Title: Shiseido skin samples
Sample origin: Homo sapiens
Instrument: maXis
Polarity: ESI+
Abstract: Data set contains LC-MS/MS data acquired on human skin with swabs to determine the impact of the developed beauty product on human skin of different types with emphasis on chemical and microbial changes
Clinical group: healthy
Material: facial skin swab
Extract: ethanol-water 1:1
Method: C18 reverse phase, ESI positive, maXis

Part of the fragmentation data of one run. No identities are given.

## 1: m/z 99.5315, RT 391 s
mass, I(rel)
79.0183, 37.38
87.0064, 29.49
88.0235, 100.00
97.0308, 83.89

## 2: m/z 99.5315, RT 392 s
mass, I(rel)
81.9456, 3.92
82.0127, 8.68
88.0226, 100.00
91.0271, 4.66
97.0287, 79.88

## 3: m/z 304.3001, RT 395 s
mass, I(rel)
179.1031, 2.41
193.0388, 2.83
198.0814, 4.96
203.1441, 1.60
209.0677, 1.68
219.0468, 1.79
255.2285, 2.83
257.0147, 1.46
258.9319, 2.38
268.8715, 2.24
285.2340, 2.94
291.1185, 2.75
304.2986, 100.00

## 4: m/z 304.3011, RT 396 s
mass, I(rel)
91.0540, 2.35
171.0373, 2.04
171.2002, 2.15
203.0588, 0.53
206.1243, 1.62
213.8808, 2.63
220.8817, 0.92
246.9192, 1.43
258.9869, 2.10
264.1575, 2.15
299.9158, 2.94
300.1249, 3.83
304.2995, 100.00

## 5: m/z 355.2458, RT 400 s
mass, I(rel)
95.0846, 9.28
160.0818, 11.34
210.0415, 12.37
215.8779, 14.95
259.0505, 9.28
261.0464, 7.48
290.8999, 8.76
301.1972, 9.15
317.2001, 9.92
331.1396, 6.45
339.2197, 6.32
342.9161, 10.05
348.9271, 10.18
355.2465, 100.00

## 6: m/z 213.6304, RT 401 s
mass, I(rel)
93.0731, 33.86
111.0831, 32.08
121.0984, 28.88
123.1136, 20.72
125.1318, 19.73
130.9997, 71.92
149.0124, 100.00
151.0177, 19.13
167.0219, 96.44
169.1590, 35.67
185.0327, 24.90
202.1241, 39.65
202.2156, 22.51
206.0705, 22.51

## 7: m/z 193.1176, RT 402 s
mass, I(rel)
91.0571, 22.52
97.1037, 21.42
104.8780, 4.94
121.1015, 9.34
131.0019, 17.86
135.1183, 23.62
146.0620, 27.47
149.0122, 100.00
155.1429, 23.62
156.9708, 5.77
167.0224, 57.13
169.1578, 16.48
184.9415, 14.28
193.1179, 45.04

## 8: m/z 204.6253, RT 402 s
mass, I(rel)
93.0683, 14.95
95.0832, 16.71
109.1010, 23.75
112.9903, 14.81
116.0026, 12.46
131.0059, 53.22
137.1316, 14.22
149.0129, 97.36
151.0472, 24.19
167.0223, 100.00
169.0172, 19.21
185.0313, 29.32
193.1152, 31.23
202.1241, 28.88

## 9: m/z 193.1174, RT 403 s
mass, I(rel)
109.0985, 7.62
109.1199, 15.03
119.0007, 22.42
121.1039, 11.66
131.0053, 36.33
149.0098, 36.99
150.1442, 24.22
151.1526, 14.58
153.0134, 26.90
156.9591, 19.73
167.0278, 100.00
174.9762, 43.73
175.9716, 15.25
176.9951, 10.54

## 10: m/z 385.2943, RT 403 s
mass, I(rel)
144.9401, 44.77
237.2246, 33.06
257.0750, 39.14
290.8987, 42.37
301.8519, 38.71
308.9142, 38.32
310.3047, 43.55
311.0294, 28.23
326.1734, 41.15
345.2713, 30.65
357.3846, 36.29
364.7115, 40.75
368.8731, 100.00
383.1781, 34.28

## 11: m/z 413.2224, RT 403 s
mass, I(rel)
159.0475, 16.33
178.0112, 14.07
222.9716, 14.37
293.1729, 39.18
311.1892, 100.00
312.1911, 25.56
329.1987, 76.86
330.1974, 20.42
367.2082, 26.32
379.1584, 15.28
395.1786, 24.82
397.1644, 16.19
398.0302, 14.83
413.2202, 93.95

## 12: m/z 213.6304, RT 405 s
mass, I(rel)
95.0884, 14.73
123.1148, 24.85
130.9998, 15.03
135.1148, 30.93
149.0130, 100.00
155.9192, 14.31
167.0228, 78.47
172.0249, 14.45
176.0678, 15.89
177.0992, 17.20
184.0933, 13.44
193.1156, 47.68
202.1234, 76.32
210.1213, 14.73

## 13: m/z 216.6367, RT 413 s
mass, I(rel)
81.0784, 35.98
83.0827, 34.79
111.1154, 47.06
131.0040, 59.32
149.0124, 43.10
167.0315, 100.00
187.1132, 44.29
190.9752, 23.72
193.1926, 26.49
193.2229, 23.32
193.8264, 12.25
198.0084, 15.42
205.1201, 45.06
215.0872, 31.62

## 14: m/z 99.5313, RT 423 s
mass, I(rel)
79.0186, 51.56
88.0246, 83.35
97.0242, 100.00
97.1095, 18.75

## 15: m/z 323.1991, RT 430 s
mass, I(rel)
134.0507, 16.21
174.0730, 18.24
196.0848, 42.92
197.0807, 27.25
199.1755, 14.73
205.0853, 35.35
206.0942, 18.60
227.0613, 16.58
233.0645, 20.45
233.0814, 18.24
251.0744, 42.53
277.0956, 39.97
281.2439, 35.18
323.1994, 100.00

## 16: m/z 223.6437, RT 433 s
mass, I(rel)
95.0839, 19.42
97.1038, 19.17
131.0048, 34.13
149.0105, 100.00
151.1471, 17.85
153.0728, 21.00
167.0237, 60.89
184.9435, 18.12
185.9391, 25.46
191.1136, 32.81
194.1252, 29.93
201.9661, 29.93
203.1311, 20.74
212.1262, 22.05

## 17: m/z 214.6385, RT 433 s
mass, I(rel)
98.1034, 13.94
109.1009, 30.30
130.9990, 44.75
131.0210, 17.90
149.0124, 80.91
150.0137, 14.98
167.0219, 100.00
168.0248, 10.67
174.9857, 16.53
192.9872, 24.78
194.1280, 10.50
203.1330, 25.12
204.1285, 20.83
212.1320, 48.36

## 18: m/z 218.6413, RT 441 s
mass, I(rel)
84.9607, 9.95
93.0729, 11.91
95.0866, 14.92
109.1057, 17.80
121.1040, 10.21
131.0011, 64.16
135.1172, 30.10
137.1311, 11.91
149.0130, 31.67
151.1468, 17.41
167.0222, 100.00
207.1358, 50.15
216.1367, 20.29
217.1062, 14.92

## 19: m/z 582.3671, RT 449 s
mass, I(rel)
117.0888, 7.12
143.1031, 7.82
233.0654, 6.85
249.1506, 9.23
283.2628, 12.48
285.1747, 7.29
309.2791, 13.62
419.1532, 7.21
538.8377, 7.38
548.7662, 6.77
579.9004, 10.28
580.3795, 9.14
580.8647, 9.05
582.3674, 100.00

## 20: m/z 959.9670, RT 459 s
mass, I(rel)
109.0648, 20.35
337.3089, 12.07
640.7719, 13.62
650.7335, 11.90
699.8171, 9.48
750.7236, 14.14
761.8057, 15.86
834.6033, 12.93
846.6451, 11.72
863.1189, 16.72
931.6144, 13.28
954.6547, 11.21
957.0470, 13.28
959.9540, 100.00

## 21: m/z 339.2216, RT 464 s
mass, I(rel)
110.9748, 10.47
150.1371, 6.66
161.0565, 1.69
185.0133, 8.03
198.9974, 8.46
264.1745, 7.19
321.2286, 7.71
322.2136, 6.76
325.1289, 7.82
339.2207, 100.00

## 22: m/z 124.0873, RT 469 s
mass, I(rel)
123.0890, 34.72
124.0412, 13.43
124.0878, 100.00

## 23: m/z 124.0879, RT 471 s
mass, I(rel)
123.9645, 11.29
124.0398, 13.24
124.0879, 100.00

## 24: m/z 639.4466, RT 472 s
mass, I(rel)
89.0630, 5.24
109.1021, 4.48
117.0889, 5.15
297.2722, 16.86
311.3028, 4.07
312.2794, 4.11
337.3118, 3.98
460.8173, 4.57
522.4929, 5.11
527.8158, 4.48
528.8032, 8.77
532.2658, 5.88
623.4604, 4.66
639.4414, 100.00

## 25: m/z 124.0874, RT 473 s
mass, I(rel)
82.3057, 2.47
124.0875, 100.00

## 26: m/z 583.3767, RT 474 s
mass, I(rel)
145.0853, 11.71
221.1409, 8.15
277.0963, 13.48
311.2940, 26.95
400.2171, 7.26
411.3083, 11.41
482.2696, 12.30
497.3421, 10.96
529.4152, 8.00
566.7825, 7.26
568.7794, 11.71
571.3201, 13.33
581.3945, 6.67
583.3734, 100.00

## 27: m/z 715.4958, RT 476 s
mass, I(rel)
163.0834, 7.72
169.0625, 6.18
277.1037, 7.45
405.2403, 5.91
438.8221, 6.18
445.8828, 5.99
560.3565, 6.81
573.4243, 5.36
603.0662, 6.36
662.0530, 8.99
698.8188, 6.90
711.5687, 5.45
712.5219, 6.99
715.4987, 100.00

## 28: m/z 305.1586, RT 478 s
mass, I(rel)
103.0828, 7.21
113.8667, 2.09
182.8688, 8.03
203.9457, 2.09
274.7874, 2.09
277.1438, 7.21
303.1492, 5.81
305.1589, 100.00

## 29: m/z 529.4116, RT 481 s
mass, I(rel)
254.1571, 19.87
338.3197, 9.16
382.8445, 12.42
385.3415, 9.63
435.8247, 11.80
480.8665, 15.37
482.7575, 19.73
499.3477, 9.94
500.3542, 11.18
504.8940, 19.57
509.7870, 10.41
527.3240, 8.70
527.3871, 100.00
529.4189, 12.11

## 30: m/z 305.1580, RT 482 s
mass, I(rel)
143.8131, 2.28
279.8992, 12.44
283.8905, 9.14
285.2741, 6.35
287.0648, 2.54
303.2019, 7.62
305.1554, 100.00

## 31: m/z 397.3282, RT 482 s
mass, I(rel)
204.8947, 27.42
230.1451, 9.22
256.0555, 18.68
308.2715, 2.60
308.8836, 14.66
333.8205, 9.69
353.2546, 21.51
375.0941, 12.29
379.3149, 17.26
395.3171, 11.11
397.3303, 100.00

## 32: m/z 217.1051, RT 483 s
mass, I(rel)
174.1044, 9.81
200.9267, 22.72
217.1033, 100.00

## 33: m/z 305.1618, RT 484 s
mass, I(rel)
107.0718, 10.75
200.1095, 8.40
253.9055, 5.69
286.8845, 9.64
303.1419, 9.27
305.1580, 100.00

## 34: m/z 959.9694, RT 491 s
mass, I(rel)
196.9508, 13.90
385.1976, 9.20
584.5970, 13.90
649.3477, 8.59
684.6748, 11.86
762.5073, 17.59
766.6365, 11.25
790.0002, 8.80
812.6378, 14.72
858.6155, 10.84
862.6866, 10.22
897.2432, 21.89
946.6035, 8.39
959.9584, 100.00

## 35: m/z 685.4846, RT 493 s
mass, I(rel)
89.0638, 3.22
117.0889, 2.93
221.1241, 2.41
232.1267, 4.24
253.2548, 2.45
351.2241, 2.78
375.2014, 5.74
407.1277, 3.51
443.7434, 2.60
546.4465, 2.96
658.3782, 2.41
667.1031, 2.85
682.8090, 5.15
685.4854, 100.00

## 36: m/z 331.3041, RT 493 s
mass, I(rel)
83.9033, 5.59
95.0183, 30.00
117.0759, 16.17
185.1352, 23.54
220.8793, 20.89
233.8416, 6.18
266.2498, 19.12
275.8501, 13.53
276.8779, 23.83
277.7853, 5.59
284.8180, 4.12
313.2847, 16.76
331.3036, 100.00

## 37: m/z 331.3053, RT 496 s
mass, I(rel)
85.1133, 86.15
97.0455, 100.00
103.0590, 85.42
131.0877, 42.31
246.0842, 58.49
279.2269, 39.25
313.0093, 45.41
313.2926, 73.87
313.3445, 14.62
329.2239, 32.33

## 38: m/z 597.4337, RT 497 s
mass, I(rel)
199.0964, 6.61
219.1064, 10.39
285.2437, 6.85
287.1617, 12.40
331.2988, 12.28
339.1066, 6.85
386.3076, 7.67
424.7295, 5.19
542.7159, 6.73
561.7529, 8.86
582.8754, 6.85
587.4231, 4.72
593.1081, 5.79
597.4331, 100.00

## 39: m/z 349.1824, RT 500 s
mass, I(rel)
217.0313, 4.80
275.9540, 7.32
276.0237, 18.95
292.9688, 17.93
347.2882, 21.46
349.1860, 100.00

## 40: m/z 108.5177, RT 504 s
mass, I(rel)
95.4790, 100.00
98.0036, 53.37

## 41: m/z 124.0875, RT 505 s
mass, I(rel)
123.0904, 19.21
123.9624, 5.17
124.0307, 3.36
124.0857, 100.00
124.1317, 2.06
124.1547, 2.50

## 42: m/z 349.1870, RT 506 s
mass, I(rel)
289.7916, 100.00
300.8853, 57.15
315.8098, 61.92

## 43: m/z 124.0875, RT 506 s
mass, I(rel)
123.0922, 12.66
124.0342, 6.00
124.0865, 100.00

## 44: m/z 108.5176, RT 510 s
mass, I(rel)
74.9390, 100.00
97.8190, 27.83
98.2697, 15.47
98.4259, 26.81

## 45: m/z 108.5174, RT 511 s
mass, I(rel)
87.3945, 100.00

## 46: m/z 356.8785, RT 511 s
mass, I(rel)
208.9133, 26.66
240.9248, 15.11
241.9180, 22.22
244.8945, 35.55
264.1062, 19.56
283.2903, 20.45
292.8974, 52.88
308.8952, 28.00
318.0865, 32.89
338.8721, 100.00
339.8500, 16.00
340.8777, 36.89
355.2903, 28.44
355.3399, 43.55

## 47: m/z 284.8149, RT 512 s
mass, I(rel)
211.2043, 47.97
218.9327, 61.81
222.9138, 35.78
224.8629, 82.13
240.9089, 24.39
263.9107, 54.50
279.8975, 100.00
283.2853, 45.53

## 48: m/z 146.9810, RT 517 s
mass, I(rel)
123.9646, 100.00
133.9630, 7.11
146.9806, 18.87

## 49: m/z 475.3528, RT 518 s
mass, I(rel)
184.8834, 10.97
319.8630, 3.66
331.0748, 3.86
344.8209, 10.57
363.8209, 16.47
398.8290, 9.96
416.8239, 14.03
422.6992, 12.19
432.8040, 13.82
432.8920, 11.79
457.3520, 9.96
460.7743, 11.58
473.3276, 15.04
475.3552, 100.00

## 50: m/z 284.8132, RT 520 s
mass, I(rel)
143.0596, 73.44
223.1277, 100.00
240.9142, 13.77
245.8803, 82.60
251.9072, 37.64
252.9108, 73.44
261.8949, 61.47
280.9025, 76.14

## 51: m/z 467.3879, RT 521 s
mass, I(rel)
135.8933, 15.56
191.1781, 45.89
240.8970, 31.13
271.1503, 32.78
284.8075, 40.98
292.2110, 14.75
319.0095, 69.65
420.7857, 39.33
422.7961, 81.13
423.7886, 44.26
426.3425, 66.39
465.3657, 52.43
465.8322, 100.00

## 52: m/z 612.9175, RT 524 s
mass, I(rel)
109.1024, 14.69
300.8890, 14.69
301.0621, 12.24
310.2816, 11.84
379.0896, 13.88
415.0386, 20.60
447.9618, 11.63
461.2569, 11.84
506.6697, 13.67
538.7832, 12.86
566.7616, 14.49
610.8254, 26.33
611.4044, 12.65
612.9157, 100.00

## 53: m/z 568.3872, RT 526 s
mass, I(rel)
281.3170, 31.99
282.2775, 48.72
283.2919, 53.08
309.3246, 31.26
310.3083, 100.00
311.3152, 36.72
322.8605, 38.18
340.8766, 31.26
395.2195, 34.19
401.8778, 34.19
460.8123, 56.37
528.2966, 31.26
565.5688, 89.82
566.5706, 47.63

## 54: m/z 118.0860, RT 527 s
mass, I(rel)
118.0869, 100.00

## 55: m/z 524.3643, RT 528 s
mass, I(rel)
154.0530, 16.28
169.9150, 14.71
190.9037, 44.80
192.2002, 17.42
208.9055, 17.42
429.2708, 18.32
429.7664, 22.85
459.7679, 22.62
460.7776, 16.06
463.7451, 15.16
487.7285, 14.48
496.8425, 16.75
507.5010, 16.28
524.3619, 100.00

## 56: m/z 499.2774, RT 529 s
mass, I(rel)
133.0867, 16.70
152.9847, 11.69
162.1051, 9.28
284.8084, 31.91
300.8818, 12.24
304.8529, 10.76
323.8625, 7.42
327.2206, 10.02
420.8235, 8.16
438.8400, 16.32
455.8303, 12.24
478.7869, 15.59
478.8127, 10.58
499.2776, 100.00

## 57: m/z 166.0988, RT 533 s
mass, I(rel)
107.0985, 10.66
124.0876, 36.89
125.0706, 15.56
147.0829, 15.14
148.0924, 13.22
149.0668, 16.20
166.0952, 100.00

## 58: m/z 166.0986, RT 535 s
mass, I(rel)
124.0853, 38.31
125.0798, 24.68
166.1014, 100.00

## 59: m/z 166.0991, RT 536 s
mass, I(rel)
107.6966, 4.24
166.0966, 100.00

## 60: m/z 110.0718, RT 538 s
mass, I(rel)
87.6272, 4.38
110.0714, 100.00

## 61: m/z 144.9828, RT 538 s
mass, I(rel)
103.9554, 36.08
121.9659, 96.73
131.9665, 17.75
144.9865, 100.00

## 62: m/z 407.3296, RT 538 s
mass, I(rel)
99.1107, 28.91
129.0043, 19.89
184.8939, 20.18
233.0743, 21.08
278.9079, 17.77
324.9718, 15.06
361.1852, 23.50
362.8239, 10.85
388.8400, 14.45
405.2560, 21.39
407.3260, 100.00

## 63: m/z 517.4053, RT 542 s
mass, I(rel)
162.1307, 16.21
242.9177, 9.89
284.8135, 8.43
292.9854, 6.32
322.8712, 10.70
342.8230, 9.24
378.1685, 15.72
378.9975, 3.73
400.9172, 11.51
404.7981, 10.86
450.8162, 11.99
450.8371, 10.21
468.8266, 5.83
517.4036, 100.00

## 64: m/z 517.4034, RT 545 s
mass, I(rel)
282.2389, 16.92
350.9662, 27.78
368.8732, 22.35
383.8412, 13.89
429.2519, 31.71
442.8035, 16.31
453.8573, 15.71
468.8315, 17.52
514.9332, 22.66
514.9918, 15.41
517.4006, 100.00

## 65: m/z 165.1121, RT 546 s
mass, I(rel)
105.0727, 33.91
124.0818, 100.00
149.0818, 21.89

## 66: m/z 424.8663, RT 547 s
mass, I(rel)
190.8997, 32.47
240.9184, 100.00
287.1176, 38.96
289.9147, 23.38
308.9114, 36.79
312.9078, 25.10
342.8419, 53.22
360.8630, 27.27
362.8495, 24.67
365.1660, 25.98
378.8767, 57.13
379.8553, 33.76
380.9555, 33.76
422.3506, 30.74

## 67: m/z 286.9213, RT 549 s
mass, I(rel)
90.9761, 32.47
150.9363, 28.93
184.8901, 25.39
200.9240, 19.62
213.0961, 22.83
218.9289, 28.30
218.9577, 18.01
240.9179, 100.00
241.9202, 25.73
242.8888, 22.19
242.9175, 16.08
248.9637, 30.22
262.9019, 24.76
264.8850, 19.93

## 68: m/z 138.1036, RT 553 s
mass, I(rel)
137.0691, 37.79
137.1046, 23.17
138.0587, 30.08
138.1004, 100.00
138.1219, 32.52

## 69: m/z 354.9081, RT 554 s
mass, I(rel)
175.1327, 23.30
184.9371, 29.61
218.9338, 67.97
219.9342, 19.42
236.9460, 33.98
240.9186, 100.00
242.9157, 29.61
244.8938, 26.22
319.2543, 32.52
320.3318, 37.38
338.8752, 68.46
353.1618, 20.39

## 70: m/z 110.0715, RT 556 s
mass, I(rel)
104.9678, 3.08
110.0702, 100.00

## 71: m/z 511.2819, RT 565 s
mass, I(rel)
80.9463, 9.48
142.9396, 100.00
144.9347, 20.39
184.9026, 6.66
310.8983, 7.46
311.2731, 5.45
376.9488, 6.16
420.7805, 6.05
421.7813, 5.65
448.8039, 4.94
450.8209, 13.72
463.8490, 7.37
469.3796, 17.15
511.2792, 23.82

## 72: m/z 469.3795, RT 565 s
mass, I(rel)
177.0139, 3.07
184.8912, 10.58
204.0220, 10.07
270.9662, 6.48
301.9030, 9.90
302.8529, 11.77
310.8430, 10.92
353.0037, 16.55
356.8885, 9.22
420.7919, 7.17
422.7872, 11.77
462.7251, 3.41
467.4162, 12.62
469.3747, 100.00

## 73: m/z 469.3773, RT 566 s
mass, I(rel)
99.0242, 12.94
185.8875, 6.59
200.9296, 12.94
256.1604, 17.88
268.9638, 16.94
287.1693, 16.00
378.9322, 13.88
402.9744, 12.47
404.9600, 9.41
420.7835, 21.64
422.7995, 16.47
466.6714, 11.53
467.3664, 14.36
469.3705, 100.00

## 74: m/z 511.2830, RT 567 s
mass, I(rel)
142.9189, 9.52
142.9393, 100.00
144.9316, 11.83
160.9468, 27.12
217.1923, 10.82
217.9317, 14.43
233.2281, 14.00
287.1762, 14.43
368.8602, 8.80
381.3353, 9.67
400.8415, 10.68
444.7738, 9.09
450.8241, 12.41
511.2838, 27.27

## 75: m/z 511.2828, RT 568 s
mass, I(rel)
142.9386, 100.00
144.9344, 6.97
160.9449, 13.29
178.9577, 5.64
272.9049, 3.09
283.2751, 4.12
301.1965, 3.38
315.9634, 4.07
330.8531, 3.83
375.0181, 3.38
422.8116, 3.68
487.0004, 4.46
505.2924, 4.61
511.2864, 21.74

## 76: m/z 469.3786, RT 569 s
mass, I(rel)
287.1744, 14.01
300.0588, 10.62
325.7823, 2.66
340.8458, 6.79
345.8089, 15.20
402.8198, 6.79
420.8256, 9.88
422.8064, 6.93
424.7864, 15.49
426.5203, 4.43
453.2929, 2.66
467.3945, 9.44
469.3821, 100.00

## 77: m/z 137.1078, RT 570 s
mass, I(rel)
98.0922, 20.00
137.1069, 100.00

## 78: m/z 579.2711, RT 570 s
mass, I(rel)
102.0712, 8.38
164.9210, 100.00
182.9298, 8.15
210.9241, 11.12
240.9169, 13.48
290.9578, 5.71
312.8829, 5.41
367.3056, 6.17
382.8358, 5.10
416.8804, 7.08
466.8550, 5.64
488.8052, 6.85
577.5154, 6.85
579.2718, 10.66

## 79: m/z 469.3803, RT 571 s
mass, I(rel)
155.9567, 4.65
213.0326, 7.29
249.1828, 14.42
289.1857, 11.01
322.8721, 5.89
340.8553, 8.37
399.2585, 7.75
408.8443, 2.79
422.7992, 12.25
426.8719, 8.06
438.4893, 9.45
469.3816, 100.00

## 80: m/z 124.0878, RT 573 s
mass, I(rel)
107.0585, 1.06
124.0872, 100.00

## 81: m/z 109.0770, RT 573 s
mass, I(rel)
109.0765, 100.00
109.4881, 33.33

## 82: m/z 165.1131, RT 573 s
mass, I(rel)
125.0807, 100.00

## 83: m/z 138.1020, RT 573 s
mass, I(rel)
97.0768, 28.74
138.1012, 100.00

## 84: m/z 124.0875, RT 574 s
mass, I(rel)
84.0952, 1.27
124.0870, 100.00

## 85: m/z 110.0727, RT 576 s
mass, I(rel)
95.8715, 10.06
110.0693, 100.00

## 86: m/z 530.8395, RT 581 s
mass, I(rel)
90.9766, 55.66
158.9600, 43.41
226.9479, 90.58
227.9633, 61.33
237.0383, 47.17
280.2649, 85.84
416.8086, 49.05
463.0272, 61.33
464.0744, 43.41
528.3893, 100.00
529.1975, 20.75

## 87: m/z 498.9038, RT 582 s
mass, I(rel)
158.9626, 32.81
226.9530, 100.00
227.9526, 35.64
240.9157, 21.77
298.0277, 25.56
300.8836, 21.45
304.8601, 19.56
308.2292, 19.24
322.8679, 28.08
323.8691, 22.08
390.8580, 21.45
429.0040, 33.76
432.9383, 38.16
436.8940, 23.02

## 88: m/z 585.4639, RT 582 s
mass, I(rel)
262.8971, 15.38
275.1006, 22.17
299.2969, 13.57
311.0407, 24.21
330.8802, 13.12
338.8554, 13.57
345.8073, 13.81
382.8428, 20.14
470.3706, 9.73
522.7485, 6.79
537.8146, 16.06
583.3831, 21.50
583.4867, 9.28
585.4609, 100.00

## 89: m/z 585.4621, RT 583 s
mass, I(rel)
90.9755, 14.31
132.9880, 13.53
334.0322, 11.51
380.8355, 11.98
420.8195, 12.13
421.7869, 14.47
438.8432, 13.22
448.8889, 12.13
498.7953, 12.13
520.7696, 12.60
524.7219, 13.06
539.8624, 11.82
569.3578, 11.66
585.4562, 100.00

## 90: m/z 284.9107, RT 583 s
mass, I(rel)
80.9478, 46.03
106.0801, 30.25
185.0694, 7.01
204.9518, 18.42
216.9218, 51.32
216.9750, 23.68
217.0823, 11.84
230.8954, 29.81
240.9170, 100.00
261.8437, 7.45

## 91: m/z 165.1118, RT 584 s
mass, I(rel)
107.0592, 28.39
108.0408, 24.84
124.0900, 37.08
125.0832, 63.53
148.1066, 34.20
165.1105, 100.00
